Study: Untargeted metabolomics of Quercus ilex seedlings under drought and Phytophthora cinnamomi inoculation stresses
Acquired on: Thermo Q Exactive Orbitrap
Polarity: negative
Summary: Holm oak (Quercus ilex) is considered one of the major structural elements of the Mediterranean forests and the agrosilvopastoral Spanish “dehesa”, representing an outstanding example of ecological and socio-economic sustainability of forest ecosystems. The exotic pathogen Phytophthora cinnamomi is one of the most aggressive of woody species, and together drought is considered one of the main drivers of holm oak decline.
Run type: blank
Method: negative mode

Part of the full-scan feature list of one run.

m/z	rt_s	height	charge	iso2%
100.934	561	2.3e7	-	-
112.985	561	3.9e8	-	-
174.956	561	1.7e7	-	-
130.944	561	1.3e7	-	-
130.944	562	1.4e7	-	-
112.985	563	4.0e8	-	-
115.921	563	5.0e6	-	-
269.131	563	4.8e6	1	-
174.956	563	1.7e7	-	-
91.004	563	3.5e6	1	-
100.934	564	2.4e7	-	-
130.944	566	1.3e7	-	-
100.934	567	2.4e7	-	-
115.921	568	4.8e6	1	-
130.944	568	1.3e7	-	-
112.985	570	4.1e8	-	-
174.956	570	1.8e7	-	-
130.944	570	1.4e7	-	-
91.004	570	3.7e6	-	-
112.985	572	3.9e8	-	-
115.921	573	5.0e6	-	-
112.985	574	4.0e8	-	-
100.934	574	2.4e7	-	-
130.944	575	1.4e7	-	-
174.956	575	1.8e7	-	-
113.989	575	9.3e6	-	-
112.985	578	4.1e8	-	-
96.970	580	1.5e7	-	-
112.985	580	4.0e8	-	-
100.934	581	2.3e7	-	-
100.934	582	2.3e7	-	-
112.985	582	4.0e8	-	-
96.970	586	1.5e7	-	-
112.985	586	4.0e8	-	-
174.956	586	1.8e7	-	-
100.934	586	2.4e7	-	-
130.944	587	1.3e7	-	-
115.921	587	4.8e6	-	-
112.985	588	3.9e8	1	-
130.944	588	1.3e7	-	-
115.920	589	5.1e6	-	-
297.153	596	9.9e6	1	5
100.934	596	2.7e7	-	-
130.944	596	1.4e7	-	-
115.920	596	5.2e6	-	-
174.956	599	1.9e7	-	-
112.985	599	4.0e8	-	-
130.944	599	1.4e7	-	-
115.921	599	5.2e6	-	-
130.944	601	1.4e7	-	-
100.934	601	2.7e7	-	-
174.956	601	1.8e7	-	-
112.985	603	3.9e8	-	-
130.944	603	1.5e7	-	-
115.921	603	5.3e6	-	-
174.956	604	1.9e7	-	-
113.989	605	9.0e6	-	-
100.934	605	2.8e7	-	-
115.921	605	5.6e6	-	-
130.944	606	1.6e7	-	-
112.985	606	3.9e8	-	-
174.956	606	1.9e7	-	-
112.985	610	3.9e8	-	-
174.956	610	2.0e7	-	-
100.934	611	2.6e7	-	-
130.944	612	1.5e7	-	-
113.989	612	9.3e6	-	-
265.148	612	2.8e7	1	4
115.921	613	5.8e6	-	-
112.985	613	3.9e8	-	-
130.944	614	1.5e7	-	-
144.923	614	3.5e6	-	-
174.956	615	1.9e7	-	-
115.921	615	5.5e6	-	-
100.934	616	2.8e7	-	-
100.934	617	2.8e7	-	-
311.168	617	1.5e7	1	-
115.921	617	5.6e6	-	-
299.259	617	3.6e6	1	-
112.985	618	4.0e8	-	-
100.934	621	2.6e7	-	-
144.923	624	3.4e6	-	-
174.956	625	1.9e7	-	-
115.921	626	5.4e6	-	-
112.985	627	3.9e8	-	-
130.944	628	1.5e7	-	-
144.923	628	3.6e6	-	-
112.985	629	3.9e8	-	-
130.944	629	1.5e7	-	-
112.985	631	3.8e8	-	-
309.174	634	8.7e6	1	2
130.944	634	1.6e7	-	-
115.921	634	6.0e6	-	-
113.989	634	8.7e6	-	-
113.989	636	8.6e6	-	-
112.985	637	3.8e8	-	-
325.184	638	5.4e7	1	4
311.169	638	1.1e7	1	4
393.172	638	6.1e6	1	4
130.944	640	1.6e7	-	-
115.921	640	5.7e6	-	-
100.934	640	2.9e7	-	-
144.923	640	3.7e6	-	-
112.985	641	3.7e8	-	-
174.956	643	1.9e7	-	-
130.944	643	1.6e7	-	-
113.989	643	8.0e6	-	-
112.985	644	3.6e8	-	-
353.200	645	4.8e6	1	5
174.956	646	1.9e7	-	-
130.944	646	1.7e7	-	-
112.985	647	3.5e8	-	-
100.934	649	2.9e7	-	-
130.944	649	1.6e7	-	-
174.956	649	2.1e7	-	-
113.989	649	8.4e6	-	-
144.923	651	3.9e6	-	-
130.944	652	1.6e7	-	-
174.956	657	2.0e7	-	-
113.989	657	7.5e6	-	-
112.985	659	3.3e8	-	-
100.934	659	3.0e7	-	-
130.944	659	1.7e7	-	-
101.934	659	4.1e6	-	-
144.923	659	4.1e6	-	-
115.921	660	5.7e6	-	-
130.944	663	1.6e7	-	-
174.956	664	2.1e7	-	-
174.956	665	2.2e7	-	-
377.273	665	7.9e6	1	5
112.985	665	3.3e8	-	-
100.934	665	3.0e7	-	-
130.944	666	1.8e7	1	3
158.978	670	3.8e6	-	-
112.985	670	3.2e8	-	-
100.934	671	2.7e7	-	-
113.989	673	7.1e6	-	-
130.944	674	1.4e7	-	-
293.179	675	7.3e6	1	4
391.288	675	3.7e6	1	-
174.956	676	2.2e7	-	-
112.985	677	2.9e8	-	-
130.944	677	1.4e7	-	-
112.985	678	2.9e8	1	-
130.944	678	1.4e7	-	-
174.956	678	2.3e7	-	-
130.944	681	1.4e7	-	-
112.985	682	2.9e8	1	-
174.956	682	2.3e7	-	-
115.921	685	5.0e6	-	-
174.956	687	2.3e7	-	-
113.989	689	6.2e6	-	-
588.897	689	4.3e6	-	-
113.989	690	6.5e6	-	-
113.989	692	6.4e6	-	-
113.989	696	6.4e6	-	-
174.956	697	2.4e7	-	-
113.989	698	6.6e6	-	-
520.910	699	5.9e6	-	-
112.985	700	2.8e8	-	-
174.956	700	2.4e7	-	-
316.948	700	2.1e7	-	-
446.906	700	5.6e6	-	-
130.944	700	1.3e7	-	-
582.880	700	3.6e6	-	-
100.934	701	2.4e7	-	-
115.921	701	4.6e6	-	-
113.989	701	6.4e6	-	-
113.989	704	6.8e6	-	-
452.923	706	8.6e6	-	-
174.956	708	2.4e7	-	-
384.935	708	1.2e7	-	-
112.986	709	2.8e8	1	-
100.934	710	2.3e7	-	-
130.944	710	1.3e7	-	-
174.956	712	2.4e7	-	-
130.944	712	1.2e7	-	-
339.200	712	3.8e6	-	-
130.944	714	1.2e7	-	-
174.956	716	2.3e7	-	-
113.989	718	6.5e6	-	-
100.934	719	2.2e7	-	-
130.944	719	1.3e7	-	-
96.970	719	2.5e7	-	-
174.956	719	2.5e7	-	-
491.359	719	4.1e6	1	6
113.989	720	6.8e6	-	-
96.970	722	2.5e7	-	-
96.970	724	2.5e7	-	-
174.956	724	2.4e7	-	-
100.934	724	2.1e7	-	-
96.970	724	2.3e7	-	-
113.989	727	6.6e6	-	-
100.934	729	2.2e7	-	-
130.944	730	1.4e7	1	-
519.405	730	4.5e6	1	7
100.934	731	2.2e7	-	-
96.970	731	2.7e7	-	-
130.944	731	1.3e7	-	-
174.956	732	2.5e7	-	-
